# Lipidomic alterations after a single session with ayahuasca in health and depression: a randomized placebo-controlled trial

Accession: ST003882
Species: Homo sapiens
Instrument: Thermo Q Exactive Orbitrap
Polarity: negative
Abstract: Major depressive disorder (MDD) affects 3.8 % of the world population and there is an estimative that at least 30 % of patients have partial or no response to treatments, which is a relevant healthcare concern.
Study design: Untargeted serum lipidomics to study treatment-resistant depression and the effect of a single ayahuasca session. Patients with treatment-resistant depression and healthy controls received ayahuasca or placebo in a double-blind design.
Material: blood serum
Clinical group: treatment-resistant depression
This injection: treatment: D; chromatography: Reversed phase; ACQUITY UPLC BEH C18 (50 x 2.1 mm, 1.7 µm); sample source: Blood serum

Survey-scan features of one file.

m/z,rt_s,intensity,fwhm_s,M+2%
151.0400,655,2.3e5,10,-
216.9921,656,5.8e5,19,-
610.3883,656,4.8e5,21,-
791.7489,656,3.4e5,8,-
301.0106,656,2.6e5,31,-
135.0452,656,2.5e5,10,-
563.2765,656,2.3e5,4,-
419.2403,656,2.2e5,5,-
529.4625,657,3.8e5,4,-
457.9990,657,3.5e5,49,-
483.0013,657,2.7e5,15,-
309.1740,657,2.7e5,8,-
270.2522,657,1.8e5,7,-
508.5180,657,4.9e5,8,-
289.1658,657,4.7e5,136,-
764.5231,657,3.5e5,12,-
416.9416,657,3.2e5,7,-
323.2206,657,3.2e5,22,-
116.9209,657,3.1e5,26,-
125.0431,657,3.0e5,12,-
787.7546,657,2.7e5,6,-
645.5510,657,2.4e5,5,-
531.2843,658,4.1e5,35,-
759.4030,658,3.5e5,12,-
365.0318,658,3.2e5,59,-
598.9386,658,3.0e5,6,-
401.1816,658,2.7e5,5,-
394.1743,658,2.4e5,8,-
303.1451,658,2.4e5,5,-
104.3034,658,1.9e5,3,-
437.4363,659,5.2e5,13,-
215.1288,659,2.7e5,8,-
952.8287,659,2.6e5,6,-
549.3647,659,2.6e5,16,-
417.2496,659,2.4e5,6,-
198.9755,659,2.4e5,12,-
845.7960,659,3.1e5,9,-
668.6025,659,2.5e5,13,-
654.5796,660,5.9e5,7,-
709.6097,660,4.7e5,4,-
925.8098,660,4.3e5,7,-
485.3073,660,3.2e5,6,-
363.2026,660,2.8e5,16,-
227.1289,660,2.2e5,8,-
255.1238,661,3.3e5,4,-
239.1284,661,2.9e5,16,-
276.9588,661,2.7e5,15,-
216.9182,661,2.3e5,17,-
536.5493,662,4.4e5,8,-
325.3112,662,2.9e5,19,-
141.0226,662,4.4e5,5,-
680.6206,662,3.2e5,4,-
113.0608,662,2.9e5,26,-
419.2284,662,2.6e5,8,-
141.0532,662,1.9e5,6,-
229.1443,663,3.0e5,6,-
173.0819,663,2.9e5,16,-
338.2397,663,2.7e5,6,-
684.5872,664,4.6e5,4,-
660.5534,664,3.8e5,18,-
475.2549,664,3.3e5,18,-
440.9495,664,2.9e5,44,-
411.3480,664,2.8e5,18,-
920.5709,664,2.7e5,8,-
291.0077,664,2.3e5,7,-
170.9112,664,2.2e5,6,-
287.1864,664,1.8e5,3,-
772.5286,664,4.6e5,8,-
358.9618,664,3.3e5,56,-
755.5442,664,3.3e5,6,-
789.7699,664,3.2e5,10,-
361.1870,664,2.9e5,13,-
379.1975,664,2.1e5,4,-
550.5653,665,3.9e5,11,-
503.2863,665,3.4e5,23,-
269.1394,665,2.6e5,4,-
378.9848,665,2.5e5,8,-
1042.5291,666,4.0e5,11,-
931.5144,666,3.0e5,13,-
351.2517,666,2.6e5,12,-
452.4561,666,2.2e5,5,-
796.5117,666,2.2e5,4,-
1003.6054,666,2.1e5,5,-
708.6524,667,4.0e5,4,-
301.1293,667,3.0e5,7,-
891.5117,667,2.8e5,6,-
141.0225,667,4.3e5,9,-
155.1077,667,2.7e5,6,-
854.5348,667,2.4e5,13,-
561.3267,667,2.3e5,6,-
285.0262,667,2.2e5,3,-
199.1340,667,2.0e5,5,-
839.5744,668,5.7e5,16,-
702.5963,668,3.5e5,13,-
889.5122,668,3.5e5,11,-
151.0400,668,3.2e5,11,-
953.5539,669,4.2e5,16,-
715.5116,669,3.3e5,9,-
517.3014,669,2.3e5,6,-
1003.5526,669,5.2e5,13,65
1006.5828,669,5.1e5,12,-
919.5675,669,4.7e5,14,-
877.5302,669,4.7e5,16,-
509.3548,669,4.2e5,11,-
740.5233,669,2.8e5,5,-
125.0431,669,2.6e5,9,-
399.2386,669,2.6e5,5,-
549.5258,669,2.5e5,6,-
585.3308,669,2.2e5,10,-
981.5610,670,4.9e5,16,-
914.5589,670,4.1e5,14,-
876.5749,670,4.1e5,22,-
276.9586,670,3.4e5,67,-
875.8427,670,2.1e5,6,-
238.9895,671,4.2e5,10,-
429.2128,671,2.8e5,14,-
466.4711,671,2.5e5,6,-
909.5638,671,4.8e5,13,-
1007.5837,671,3.2e5,10,-
873.5850,671,3.2e5,15,-
1067.5506,671,2.9e5,8,-
385.1869,671,2.2e5,10,-
925.5769,672,5.3e5,16,57
216.9920,672,4.6e5,4,-
494.3416,672,3.4e5,5,-
394.1740,672,3.4e5,9,-
433.2448,672,3.2e5,6,-
198.9755,672,2.9e5,16,-
351.2208,673,5.1e5,9,-
1003.6072,673,4.0e5,6,-
479.4835,673,3.5e5,15,-
168.9140,673,2.5e5,7,-
341.2696,673,2.5e5,7,-
980.5631,674,5.1e5,15,-
859.6172,674,3.6e5,11,-
1113.5682,674,3.6e5,11,-
871.5922,674,3.5e5,11,-
1076.5931,674,3.1e5,9,-
867.6069,674,5.5e5,18,-
961.5519,674,4.2e5,20,100
881.6220,674,4.2e5,14,-
403.2703,674,3.2e5,8,-
853.5350,674,3.1e5,14,-
419.2398,674,2.9e5,15,-
591.3190,674,2.4e5,4,-
764.5238,675,3.1e5,9,-
253.1430,675,2.9e5,5,-
764.5979,675,2.9e5,6,-
306.0266,675,2.8e5,10,-
102.8504,675,2.0e5,6,-
158.1267,676,3.9e5,31,-
874.5867,676,2.9e5,6,-
501.2705,676,2.3e5,7,-
987.5984,676,5.9e5,15,-
849.6310,676,5.3e5,19,-
464.0156,676,3.3e5,71,-
801.5523,676,3.3e5,11,-
425.3276,676,2.5e5,10,-
1008.6341,676,2.4e5,8,-
141.0224,677,3.6e5,3,-
747.5823,677,3.5e5,20,-
882.6235,677,3.0e5,12,-
153.0922,677,2.6e5,6,-
127.0401,677,2.6e5,8,-
204.0000,677,2.4e5,4,-
125.0431,678,2.8e5,6,-
1111.5682,678,2.8e5,7,-
1075.5920,678,2.4e5,6,-
804.5159,679,4.4e5,10,-
782.5911,679,4.3e5,14,-
842.5925,679,3.9e5,16,-
898.6105,679,3.1e5,6,-
369.1277,679,2.8e5,13,-
150.0018,679,2.3e5,9,-
799.5529,679,5.1e5,23,-
931.6071,679,4.3e5,14,-
389.2905,679,2.7e5,15,-
194.9885,680,3.6e5,7,-
387.1660,680,3.5e5,93,-
469.0291,680,3.3e5,92,-
461.2396,680,3.3e5,24,-
971.8319,680,1.8e5,5,-
905.5843,681,4.0e5,17,-
977.9212,681,3.4e5,16,-
170.9112,681,3.2e5,5,-
999.8627,681,2.8e5,9,-
141.0620,681,2.0e5,5,-
237.9928,681,1.8e5,4,-
843.8540,681,5.5e5,11,-
850.6325,681,4.8e5,18,-
800.5558,681,4.0e5,16,-
447.2709,681,3.2e5,16,-
141.0223,681,3.2e5,5,-
457.9989,681,2.9e5,13,-
843.5915,681,2.8e5,8,-
178.1236,681,2.7e5,8,-
476.9837,681,2.7e5,7,-
379.1975,681,2.5e5,3,-
133.9917,681,2.5e5,8,-
187.0975,682,5.0e5,107,-
457.2449,682,3.1e5,16,-
285.0261,682,2.6e5,5,-
297.1344,682,2.5e5,5,-
125.0971,683,2.6e5,9,-
806.6183,684,5.6e5,24,-
433.2442,684,3.6e5,12,-
280.9788,684,3.4e5,62,-
306.0265,684,2.3e5,23,-
204.0000,684,2.2e5,4,-
269.1394,684,2.9e5,25,-
477.2702,684,2.7e5,10,-
521.5300,686,4.0e5,19,-
168.9141,686,3.5e5,64,-
485.3084,686,3.3e5,23,-
885.9009,686,4.9e5,8,-
461.2759,686,3.1e5,9,-
178.9783,687,2.9e5,5,-
173.0041,687,2.8e5,37,-
202.9969,687,2.7e5,12,-
441.0177,687,2.2e5,5,-
295.0953,687,2.1e5,4,-
335.1262,687,1.6e5,6,-
144.1110,688,2.6e5,14,-
357.2283,688,2.4e5,6,-
487.2551,688,2.2e5,13,-
355.0108,688,2.1e5,5,-
243.1963,688,1.9e5,6,-
301.0106,688,2.1e5,8,-
397.2239,688,2.1e5,11,-
470.2793,689,3.3e5,35,-
483.1733,689,2.4e5,5,-
209.0671,689,1.9e5,7,-
282.2521,690,2.0e5,5,-
369.1916,690,2.0e5,4,-
643.5546,691,3.7e5,112,-
321.1555,691,3.0e5,11,-
314.9276,691,2.8e5,4,-
523.3304,691,1.9e5,8,-
927.9470,691,3.1e5,8,-
848.6539,691,2.8e5,16,-
257.0519,691,2.6e5,20,-
407.2829,691,2.1e5,3,-
717.7486,692,6.0e5,7,-
703.7336,692,4.9e5,8,-
419.2398,692,2.3e5,5,-
202.9968,692,1.9e5,4,-
206.9944,693,3.6e5,88,-
387.2750,693,2.8e5,5,-
447.2708,693,2.6e5,19,-
432.9505,693,2.6e5,9,-
413.2542,693,2.2e5,8,-
199.0528,693,2.1e5,8,-
178.9782,693,1.9e5,5,-
355.2125,693,1.9e5,7,-
687.3630,693,1.9e5,4,-
413.3268,693,1.7e5,6,-
399.2025,693,4.4e5,92,-
847.6523,693,3.9e5,18,-
195.1026,693,2.4e5,8,-
382.3408,693,2.3e5,11,-
369.1277,694,3.1e5,9,-
563.5764,694,3.0e5,6,-
399.2752,694,2.1e5,8,-
194.9885,694,2.0e5,8,-
287.0446,695,2.8e5,14,-
406.2884,695,2.0e5,5,-
745.7807,696,4.9e5,8,-
457.9989,696,3.2e5,16,-
1163.8952,696,2.9e5,3,-
469.1575,696,2.5e5,12,-
227.0535,696,2.3e5,11,-
377.2181,696,2.4e5,11,-
149.0607,696,2.3e5,3,-
309.1111,696,2.1e5,13,-
759.7961,697,5.3e5,7,-
577.5924,697,4.1e5,11,-
422.3018,697,3.6e5,33,-
1089.8265,697,3.4e5,4,-
133.9917,697,3.0e5,21,-
337.2052,697,2.4e5,11,-
689.5571,697,2.3e5,9,-
171.0662,697,2.3e5,10,-
465.9865,697,2.3e5,21,-
352.2129,697,2.0e5,4,-
519.2406,697,2.0e5,9,-
455.2649,697,1.9e5,10,-
285.1344,698,4.3e5,76,-
125.0431,698,3.3e5,27,-
351.2519,698,3.1e5,15,-
531.3170,698,2.9e5,12,-
459.2240,698,2.9e5,17,-
365.2360,698,2.8e5,25,-
541.3229,698,2.6e5,10,-
1164.8954,698,2.5e5,10,-
291.1448,698,2.1e5,6,-
199.0455,698,5.2e5,62,-
405.2129,698,4.4e5,77,-
355.1760,698,3.0e5,19,-
165.0668,698,2.5e5,5,-
533.2958,698,2.4e5,16,-
419.2400,698,2.2e5,6,-
197.1182,698,2.0e5,4,-
431.2651,699,2.5e5,10,-
282.2521,699,2.0e5,3,-
273.0981,700,2.6e5,13,-
267.1237,700,2.5e5,16,-
397.1618,700,2.4e5,7,-
231.0873,700,2.3e5,28,-
198.9755,700,2.1e5,11,-
406.2886,700,2.0e5,5,-
489.1909,701,3.0e5,33,-
141.0226,701,2.9e5,6,-
255.1603,701,2.8e5,21,-
495.2246,701,2.5e5,4,-
341.1369,701,2.4e5,9,-
385.2959,701,2.1e5,8,-
202.9969,701,2.0e5,11,-
381.1685,701,1.8e5,20,-
787.8270,701,3.8e5,5,-
211.0976,701,3.1e5,26,-
396.1464,701,2.8e5,22,-
452.2925,701,2.1e5,4,-
509.4216,701,1.8e5,4,-
253.1433,702,3.3e5,76,-
285.0262,702,3.2e5,21,-
475.2906,702,2.8e5,19,-
410.1626,702,2.8e5,25,-
295.0953,702,2.6e5,6,-
321.1110,702,2.2e5,8,-
801.8424,703,3.6e5,9,-
309.1111,703,2.6e5,12,-
491.2486,703,3.0e5,21,-
605.6239,703,2.9e5,10,-
113.9262,703,2.1e5,16,-
141.0533,703,1.7e5,5,-
345.1917,704,4.1e5,75,-
401.2542,704,3.3e5,54,-
445.2077,704,3.0e5,33,-
178.9782,704,2.7e5,16,-
339.1821,704,2.1e5,6,-
475.1746,704,2.0e5,8,-
429.2491,705,3.9e5,81,-
347.2075,705,3.0e5,33,-
311.1498,705,2.9e5,15,-
387.2388,705,2.5e5,9,-
150.0018,705,2.5e5,19,-
419.1925,705,2.1e5,8,-
203.0925,705,2.0e5,7,-
385.2232,706,3.4e5,91,-
359.2439,706,3.3e5,27,-
829.8740,706,3.2e5,5,-
213.0768,706,2.9e5,23,-
377.1818,706,2.8e5,10,-
231.1237,706,2.3e5,3,-
320.1097,706,2.7e5,14,-
495.4418,706,2.4e5,25,-
409.4048,707,3.1e5,48,-
483.1727,707,2.9e5,15,-
187.0099,707,2.5e5,6,-
515.3219,707,2.4e5,17,-
192.1394,708,3.0e5,59,-
125.9947,708,2.3e5,18,-
242.2206,708,5.4e5,84,-
366.2705,708,5.3e5,90,-
403.2336,708,4.9e5,68,-
211.1339,708,4.3e5,110,-
303.1449,708,3.9e5,113,-
501.2704,708,3.0e5,32,-
450.1980,708,3.0e5,21,-
467.2049,708,2.9e5,16,-
508.2395,708,2.7e5,4,-
844.8925,708,2.6e5,4,-
467.3739,708,2.5e5,20,-
494.2242,708,2.5e5,14,-
843.8891,708,2.5e5,5,-
135.0451,708,2.4e5,5,-
489.2330,708,2.4e5,20,-
243.1964,708,2.2e5,11,-
333.1554,709,5.6e5,105,-
445.2440,709,5.5e5,77,-
660.5532,709,5.0e5,88,-
239.1287,709,4.8e5,89,-
341.2331,709,4.8e5,93,-
621.0012,709,4.1e5,56,-
487.2905,709,3.9e5,69,-
425.3272,709,3.9e5,64,-
313.1749,709,3.8e5,99,-
296.0654,709,3.8e5,97,-
531.3169,709,3.6e5,69,-
409.3319,709,3.3e5,57,-
509.3532,709,3.2e5,17,-
297.1344,709,2.8e5,11,-
353.2160,709,2.6e5,10,-
419.2399,709,2.6e5,7,-
545.3330,709,2.4e5,4,-
187.0612,709,2.0e5,5,-
363.2026,710,4.9e5,77,-
401.1814,710,3.9e5,43,-
373.2230,710,3.9e5,83,-
547.3114,710,3.7e5,60,-
